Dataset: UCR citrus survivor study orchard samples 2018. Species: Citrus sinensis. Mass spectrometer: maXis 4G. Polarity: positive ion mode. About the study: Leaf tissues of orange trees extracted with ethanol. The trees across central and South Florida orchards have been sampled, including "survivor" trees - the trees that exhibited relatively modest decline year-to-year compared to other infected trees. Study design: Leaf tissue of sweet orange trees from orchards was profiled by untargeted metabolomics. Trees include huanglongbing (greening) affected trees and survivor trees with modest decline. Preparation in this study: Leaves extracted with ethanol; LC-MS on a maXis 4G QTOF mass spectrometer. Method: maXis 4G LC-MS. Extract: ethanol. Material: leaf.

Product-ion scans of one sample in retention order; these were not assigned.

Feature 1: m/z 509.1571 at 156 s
strong (>30%): 251.067 281.079
medium (5-30%): 121.028 121.064 134.061 177.056 185.114 193.050 252.066 258.113 265.083 269.078 282.080 299.089

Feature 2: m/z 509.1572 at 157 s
strong (>30%): 251.068 281.078
medium (5-30%): 107.087 134.059 177.053 207.066 229.081 252.074 258.112 269.079 282.083 296.113 299.091 506.215

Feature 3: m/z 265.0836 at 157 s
strong (>30%): 177.059 265.083
medium (5-30%): 109.100 132.059 133.065 145.025 171.126 202.094 205.064 210.112 218.066 225.150 249.118 255.116

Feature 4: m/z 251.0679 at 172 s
strong (>30%): 251.068
medium (5-30%): 85.067 141.127 155.070 156.098 159.116 165.132 166.087 196.068 205.052 212.055 221.085
weak (<5%): 100.073 137.094

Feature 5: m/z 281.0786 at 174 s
strong (>30%): 281.076
medium (5-30%): 107.088 155.026 168.072 176.022 204.018 207.064 226.062 228.072 239.091 250.079 252.081 270.958 278.065

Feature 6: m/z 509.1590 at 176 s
strong (>30%): 207.064 242.119 251.070 281.079
medium (5-30%): 147.044 165.091 175.038 177.055 181.053 188.070 252.072 260.128 282.078 299.091

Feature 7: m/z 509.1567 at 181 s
strong (>30%): 251.069 281.079 494.179
medium (5-30%): 165.090 173.071 177.054 191.081 207.065 265.086 282.082 299.088 307.129 389.175 495.179

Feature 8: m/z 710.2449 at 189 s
strong (>30%): 153.055 177.054 207.066 251.069 326.138 468.130 500.156 530.171
medium (5-30%): 175.039 293.080 353.101 355.116 383.116 469.134

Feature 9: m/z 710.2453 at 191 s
strong (>30%): 153.055 207.066 251.068 468.128 500.157
medium (5-30%): 137.059 175.039 177.055 265.083 293.081 325.104 353.105 501.160 530.164

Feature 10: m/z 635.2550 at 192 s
strong (>30%): 137.058 151.038 165.091 175.038 177.053 207.064 207.104 225.111 331.085 351.145 369.153 371.114 633.247 635.261

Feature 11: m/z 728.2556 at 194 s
strong (>30%): 137.059 153.053 167.071 175.038 177.054 207.065 293.079 321.073 353.100 383.121 468.130 500.155 530.170
medium (5-30%): 355.118

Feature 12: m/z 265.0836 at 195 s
strong (>30%): 265.087
medium (5-30%): 137.130 152.109 159.079 164.039 165.054 176.047 177.052 191.067 199.157 205.082 206.058 217.078 249.117

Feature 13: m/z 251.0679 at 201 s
strong (>30%): 251.068
medium (5-30%): 195.064
weak (<5%): 105.024 106.035 135.043 163.074 163.927 173.093 198.771 209.077 217.165 221.052 229.072 238.109

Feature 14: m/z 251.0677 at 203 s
strong (>30%): 251.067
weak (<5%): 83.048 85.026 145.101 162.958 166.083 173.095 175.110 177.055 191.113 205.051 209.119 215.107 233.117

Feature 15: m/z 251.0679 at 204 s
strong (>30%): 105.036 251.066
medium (5-30%): 84.962 86.033 110.986 111.007 123.037 137.058 145.100 166.052 193.004 195.110 197.008 247.052

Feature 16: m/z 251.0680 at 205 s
strong (>30%): 251.068
medium (5-30%): 77.039 105.033 111.009 120.021 123.043 129.020 186.046 195.068 235.168 240.102
weak (<5%): 206.077 207.028 228.135

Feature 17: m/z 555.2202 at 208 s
strong (>30%): 273.149 291.157 327.159 555.220
medium (5-30%): 203.108 207.068 255.140 304.081 435.201 442.192 511.231 537.206 552.141 553.257

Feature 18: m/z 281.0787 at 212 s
strong (>30%): 281.080
medium (5-30%): 105.033 130.878 168.185 176.082 193.086 201.002 221.087 221.120 227.017 227.071 253.044 262.091 269.052

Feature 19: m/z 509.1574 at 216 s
strong (>30%): 251.071 281.078
medium (5-30%): 165.086 252.069 265.081 269.078 282.081 299.090 377.660 507.219
weak (<5%): 194.074 283.079 289.050 378.171

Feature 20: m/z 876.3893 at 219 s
strong (>30%): 159.090 177.055 201.055 233.129 355.117 876.389
medium (5-30%): 136.074 137.061 147.043 167.071 261.124 325.110 337.114 858.378

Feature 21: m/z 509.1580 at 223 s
strong (>30%): 251.069 281.078
medium (5-30%): 159.116 165.093 252.073 253.140 265.082 269.081 282.082 299.090 507.210
weak (<5%): 121.099 153.060 363.217

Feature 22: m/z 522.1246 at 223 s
strong (>30%): 265.082 274.070 522.123
medium (5-30%): 231.051 259.097 266.089 267.099 275.074 281.080
weak (<5%): 245.118 259.049 260.096 441.258 459.281

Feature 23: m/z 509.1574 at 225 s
strong (>30%): 251.068 281.079
medium (5-30%): 229.087 252.071 265.088 269.081 282.085 299.087 507.219
weak (<5%): 165.090 177.049 267.098 337.110 463.240

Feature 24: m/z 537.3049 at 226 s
strong (>30%): 221.079 281.079 288.085
medium (5-30%): 161.132 175.036 193.086 259.095 273.060 282.078 299.093 383.127 453.171 477.289 478.299

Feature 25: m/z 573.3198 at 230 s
strong (>30%): 81.032 243.173 345.240 346.244 349.141
medium (5-30%): 125.056 165.095 167.072 177.057 183.102 185.124 244.187 311.152 327.159

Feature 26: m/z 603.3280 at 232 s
strong (>30%): 345.243 349.141
medium (5-30%): 81.032 125.059 163.153 165.068 177.060 183.103 201.056 207.066 243.176 260.096 346.247 356.120

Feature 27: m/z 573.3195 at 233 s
strong (>30%): 243.175 345.242 349.137
medium (5-30%): 81.033 125.058 147.118 174.054 228.104 244.172 246.113 247.119 327.162 347.245 383.667

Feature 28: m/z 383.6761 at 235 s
strong (>30%): 383.676
medium (5-30%): 368.669 374.672 375.173
weak (<5%): 271.094 313.142 326.158 354.673 360.675 361.175 361.673 369.172 369.680 375.679

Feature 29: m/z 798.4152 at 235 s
strong (>30%): 316.129 387.165 798.414
medium (5-30%): 115.086 125.071 174.056 200.101 288.133 300.131 383.678 388.169 472.256 500.249 796.442

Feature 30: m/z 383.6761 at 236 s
strong (>30%): 383.676
medium (5-30%): 201.053 257.083 313.147 374.670 375.169
weak (<5%): 125.060 136.075 215.030 229.086 290.061 360.675 369.164 375.675

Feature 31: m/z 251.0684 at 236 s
strong (>30%): 251.068
medium (5-30%): 127.039 156.103 210.068
weak (<5%): 81.071 150.086 181.121 193.080 233.124

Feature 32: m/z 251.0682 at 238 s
strong (>30%): 251.068
medium (5-30%): 86.069 87.045 127.007 133.967 138.986 149.054 191.146 196.065 207.047 217.153 219.091 229.049 239.056

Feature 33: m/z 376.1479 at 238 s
strong (>30%): 376.148
medium (5-30%): 99.044 130.067 170.059 269.114
weak (<5%): 83.085 116.074 200.030 214.062 230.083 256.096 259.097 335.109 345.061

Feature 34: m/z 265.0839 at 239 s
strong (>30%): 265.086
medium (5-30%): 130.043 159.031 171.096 172.091 173.993 177.043 179.034 182.047 189.041 200.055 218.073 223.095 229.087

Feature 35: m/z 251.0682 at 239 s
strong (>30%): 251.069
medium (5-30%): 195.065
weak (<5%): 97.991 105.035 113.060 124.953 124.979 151.084 161.135 167.107 185.039 215.107 227.068 229.031

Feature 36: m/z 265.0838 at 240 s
strong (>30%): 265.086
medium (5-30%): 97.065 112.996 134.062 143.022 151.064 159.032 170.043 190.969 193.099 201.067 224.106 247.139 258.048

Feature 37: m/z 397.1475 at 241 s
strong (>30%): 397.146
medium (5-30%): 281.080 325.123
weak (<5%): 161.039 166.049 172.102 197.009 223.103 263.063 326.130 327.089 339.092 356.136 377.098

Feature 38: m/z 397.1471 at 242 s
strong (>30%): 397.147
medium (5-30%): 325.125 326.128 349.063
weak (<5%): 83.048 158.039 195.075 220.172 257.045 271.108 281.070 359.979 378.110 395.122

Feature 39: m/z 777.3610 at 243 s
strong (>30%): 145.027 177.055 777.361
medium (5-30%): 117.033 161.055 165.092 167.072 178.057 207.069 555.311 583.307 601.314 602.311 775.271

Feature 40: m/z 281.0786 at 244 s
strong (>30%): 98.974 105.070 165.162 184.974 186.150 191.026 194.073 201.073 220.135 227.040 258.082 263.089 267.124 270.085

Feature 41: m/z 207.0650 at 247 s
strong (>30%): 119.049 175.040 179.068 207.068
medium (5-30%): 93.068 106.041 117.068 147.042 149.025 159.110 164.043 165.063 181.082 205.059

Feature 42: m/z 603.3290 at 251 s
strong (>30%): 243.172 345.243 349.141
medium (5-30%): 81.032 125.058 137.058 223.092 259.097 281.083 327.160 346.246 421.163 466.222 600.267

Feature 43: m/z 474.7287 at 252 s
strong (>30%): 229.086 251.068 474.730
medium (5-30%): 175.034 189.053 230.086 245.118 269.079 359.660 371.102 402.199 417.213 465.730 466.219

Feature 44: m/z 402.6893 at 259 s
strong (>30%): 402.690
medium (5-30%): 130.065 153.057 257.067 311.143 335.129 371.106 388.689
weak (<5%): 167.068 194.075 229.083 308.084 316.143 332.680

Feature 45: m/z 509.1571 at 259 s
strong (>30%): 251.069 281.080
medium (5-30%): 252.070 265.084 269.078 282.082 299.092 300.095 489.204 507.221
weak (<5%): 137.061 167.070 301.097 421.210

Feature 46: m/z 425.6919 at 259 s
strong (>30%): 425.690
weak (<5%): 109.101 146.057 163.147 203.080 212.091 237.025 250.072 251.102 264.129 277.063 375.121 379.166 416.691

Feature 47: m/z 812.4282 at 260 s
strong (>30%): 812.428
medium (5-30%): 146.061 147.044 174.057 200.100 288.139 316.130 325.105 327.152 328.159 333.155 429.209 430.215 784.435

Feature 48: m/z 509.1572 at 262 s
strong (>30%): 251.068 281.079 299.089
medium (5-30%): 252.069 265.081 269.078 282.085 507.225
weak (<5%): 99.042 261.102 275.111 280.126 327.154 506.209

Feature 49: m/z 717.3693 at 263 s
strong (>30%): 717.369
medium (5-30%): 689.373 690.375
weak (<5%): 177.055 229.080 235.105 265.083 397.098 406.241 416.231 463.259 475.208 613.264 618.329

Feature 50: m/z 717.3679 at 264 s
strong (>30%): 717.368
medium (5-30%): 120.079 207.070 216.125 233.083 251.092 397.088 491.660 689.370
weak (<5%): 105.034 109.100 121.060 265.077 690.373

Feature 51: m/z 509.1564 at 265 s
strong (>30%): 251.067 281.078
medium (5-30%): 252.076 269.078 282.083 299.092
weak (<5%): 229.084 253.075 265.090 266.084 267.098 280.129 322.108 507.212

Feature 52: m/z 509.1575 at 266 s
strong (>30%): 251.067 281.078
medium (5-30%): 252.073 265.082 269.079 282.083 283.081 299.086 300.050 507.219
weak (<5%): 233.038 259.100 293.109 302.060

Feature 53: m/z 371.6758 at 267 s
strong (>30%): 371.675
medium (5-30%): 243.065 271.058 286.083 314.078 342.074 349.662 360.083
weak (<5%): 253.052 317.065 327.650 340.674 353.674 359.066

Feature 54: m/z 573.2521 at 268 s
strong (>30%): 573.251
medium (5-30%): 125.056 243.172 345.242 346.242 349.141
weak (<5%): 81.032 119.084 163.148 167.064 183.102 229.089 251.068 501.226

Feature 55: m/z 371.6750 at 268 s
strong (>30%): 177.055 255.068 286.088 314.075 317.066 327.152 360.080 371.678
medium (5-30%): 100.124 158.018 211.083 243.064 271.057 280.143

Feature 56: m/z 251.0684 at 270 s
strong (>30%): 251.069
weak (<5%): 133.104 153.051 193.089 195.066 207.069 221.084 227.021 230.089 233.123 238.073 238.096 240.797 245.125

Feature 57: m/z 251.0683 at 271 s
strong (>30%): 251.067
weak (<5%): 98.978 109.099 136.086 149.066 195.067 196.072 199.149 201.078 229.042 232.179 247.072

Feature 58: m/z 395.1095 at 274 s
strong (>30%): 395.115
medium (5-30%): 166.095 177.053 229.086 248.082 281.076 303.142 331.047 365.192 377.194 377.236 379.224 386.108 386.131

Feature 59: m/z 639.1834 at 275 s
strong (>30%): 411.105
medium (5-30%): 113.059 177.055 187.147 217.168 265.075 313.271 334.106 381.061 395.110 396.099 397.081 412.110 413.122

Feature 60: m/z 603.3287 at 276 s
strong (>30%): 81.032 125.058 243.173 345.240 349.140
medium (5-30%): 183.096 203.175 207.068 232.028 275.166 281.082 346.243 350.146 491.145

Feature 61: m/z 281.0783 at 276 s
strong (>30%): 281.080
medium (5-30%): 133.038 159.032 163.034 163.111 173.014 229.089 231.049 234.011 238.104 245.227 258.068 270.090 272.070

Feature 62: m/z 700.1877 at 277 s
strong (>30%): 229.085 244.060 272.055 700.188
medium (5-30%): 175.041 187.039 230.090 273.056 434.127 452.134 586.233
weak (<5%): 145.047 153.055 207.064

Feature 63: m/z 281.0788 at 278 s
strong (>30%): 281.080
medium (5-30%): 109.100 111.083 149.045 163.156 223.075 237.156 244.992 248.047 258.079 260.084 268.093 272.063 279.175

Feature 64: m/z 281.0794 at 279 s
strong (>30%): 281.079
medium (5-30%): 91.054 107.086 121.028 141.018 151.008 153.127 164.081 183.068 195.052 199.114 243.096 258.092 258.967

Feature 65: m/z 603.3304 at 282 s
strong (>30%): 228.188 243.169 345.243 346.244 349.143 447.238
medium (5-30%): 81.031 213.164 227.177 244.177 419.209 448.241 451.731 545.289

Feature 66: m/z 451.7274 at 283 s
strong (>30%): 451.726
weak (<5%): 294.148 315.669 345.664 352.678 381.687 388.204 388.691 389.200 402.207 402.710 437.732 438.235 438.731

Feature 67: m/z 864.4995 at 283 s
strong (>30%): 337.186 864.500
medium (5-30%): 169.097 217.134 240.136 245.129 266.152 309.190 338.191 422.278 450.274 521.308 620.375 818.389

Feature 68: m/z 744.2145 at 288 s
strong (>30%): 244.060 272.055 273.057 640.161 744.219
medium (5-30%): 175.040 229.083 245.059 258.077 259.089 478.111 598.154 622.157 658.177

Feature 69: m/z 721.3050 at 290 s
strong (>30%): 395.110 396.117
medium (5-30%): 161.058 365.066 367.186 397.115 413.191 455.205 473.213 599.248 617.260 618.272 719.273 721.307

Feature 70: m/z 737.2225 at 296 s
strong (>30%): 365.098 395.112
medium (5-30%): 165.094 177.054 207.068 229.085 251.067 281.079 335.052 366.104 386.105 396.109 411.111 412.123

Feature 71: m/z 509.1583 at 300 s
strong (>30%): 251.068 281.080
medium (5-30%): 252.074 265.084 269.078 282.082 299.088
weak (<5%): 165.056 219.078 229.089 263.185 267.110 300.097 355.139

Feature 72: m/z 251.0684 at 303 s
strong (>30%): 251.069
medium (5-30%): 166.091
weak (<5%): 123.044 127.006 163.072 165.054 203.063 211.042 218.240 220.064 228.072 233.012 233.158 234.048

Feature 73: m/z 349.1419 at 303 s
strong (>30%): 349.143
medium (5-30%): 229.087 332.075 347.107
weak (<5%): 133.100 192.248 243.056 245.073 273.092 286.084 301.098 303.062 324.076 347.257

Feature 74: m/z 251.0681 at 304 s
strong (>30%): 251.068
weak (<5%): 81.070 155.995 172.119 177.138 201.009 207.035 224.086 227.026 228.043 232.038 238.091 240.101 241.034

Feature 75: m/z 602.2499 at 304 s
strong (>30%): 602.251
medium (5-30%): 81.030 125.058 145.027 177.054 243.172 310.107 338.102 345.239 346.244 349.145 514.148
weak (<5%): 267.053 339.104

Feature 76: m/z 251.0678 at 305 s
strong (>30%): 251.070
weak (<5%): 97.855 119.074 123.040 138.045 171.118 179.080 192.004 205.086 207.031 211.948 228.058 240.072 249.081

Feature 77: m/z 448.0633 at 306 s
strong (>30%): 194.009 281.078
medium (5-30%): 165.978 195.012 196.005 282.082 283.074 448.065
weak (<5%): 88.075 136.021

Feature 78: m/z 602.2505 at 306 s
strong (>30%): 177.054 243.171 345.239 349.141 602.249
medium (5-30%): 81.030 125.059 229.085 266.068 281.071 310.107 338.102 346.242 491.146

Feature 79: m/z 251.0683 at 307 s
strong (>30%): 251.069
medium (5-30%): 195.063
weak (<5%): 82.981 110.065 159.998 175.061 179.105 196.065 204.986 220.070 228.161 230.057 233.085 247.085

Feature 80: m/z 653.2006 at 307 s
strong (>30%): 425.124 426.121
medium (5-30%): 81.069 159.034 164.152 273.079 330.160 385.152 386.104 387.099 397.090 410.100 427.138 428.143

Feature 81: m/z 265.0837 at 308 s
strong (>30%): 265.086
medium (5-30%): 113.061 134.058 159.035 200.059 218.069 219.131 229.076 247.100 249.104 255.066 256.096 261.088 263.076

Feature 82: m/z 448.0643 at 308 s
strong (>30%): 194.010 281.077
medium (5-30%): 165.979 195.012 196.005 283.077 448.064
weak (<5%): 159.117 189.172 229.085 282.083 286.087 347.026 379.218

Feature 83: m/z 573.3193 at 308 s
strong (>30%): 243.172 345.242 349.139
medium (5-30%): 81.031 125.057 143.066 183.098 251.071 327.165 346.244 347.253 361.054 537.216 571.161

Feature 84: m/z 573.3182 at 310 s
strong (>30%): 345.241 349.141
medium (5-30%): 81.030 125.056 147.115 183.100 184.109 243.174 244.178 253.110 259.096 346.242 347.247 537.209

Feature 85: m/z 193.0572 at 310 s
strong (>30%): 161.036 170.043
medium (5-30%): 79.054 116.848 135.044 139.033 143.027 146.032 152.039 161.197 169.073 179.044 183.077 191.050

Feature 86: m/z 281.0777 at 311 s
strong (>30%): 281.081
medium (5-30%): 83.028 147.120 152.954 167.036 269.152 279.165
weak (<5%): 109.097 133.098 149.029 203.178 209.075 243.214 255.051

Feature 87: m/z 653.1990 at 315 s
strong (>30%): 425.121
medium (5-30%): 395.073 410.095 426.124
weak (<5%): 396.077 397.089 427.127 431.121 536.154

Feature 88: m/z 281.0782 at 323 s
strong (>30%): 281.081
medium (5-30%): 85.027 137.097 173.133 189.192 205.196 234.034 234.961 246.091 253.108 268.086 270.087 277.071 279.127

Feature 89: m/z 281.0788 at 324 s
strong (>30%): 281.079
weak (<5%): 95.087 114.054 114.951 121.030 145.043 153.027 161.098 165.168 190.126 225.071 239.103 264.243 275.061

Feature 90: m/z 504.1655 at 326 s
strong (>30%): 244.060 272.056 504.166
medium (5-30%): 201.040 229.047 229.086 245.064 259.098 273.061 274.071
weak (<5%): 196.090 230.042 265.087 281.081

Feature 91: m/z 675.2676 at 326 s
strong (>30%): 349.142 350.142 629.223 630.232 675.263
medium (5-30%): 345.237 498.186 529.201 556.198 631.219 632.237 633.236 634.261 672.321
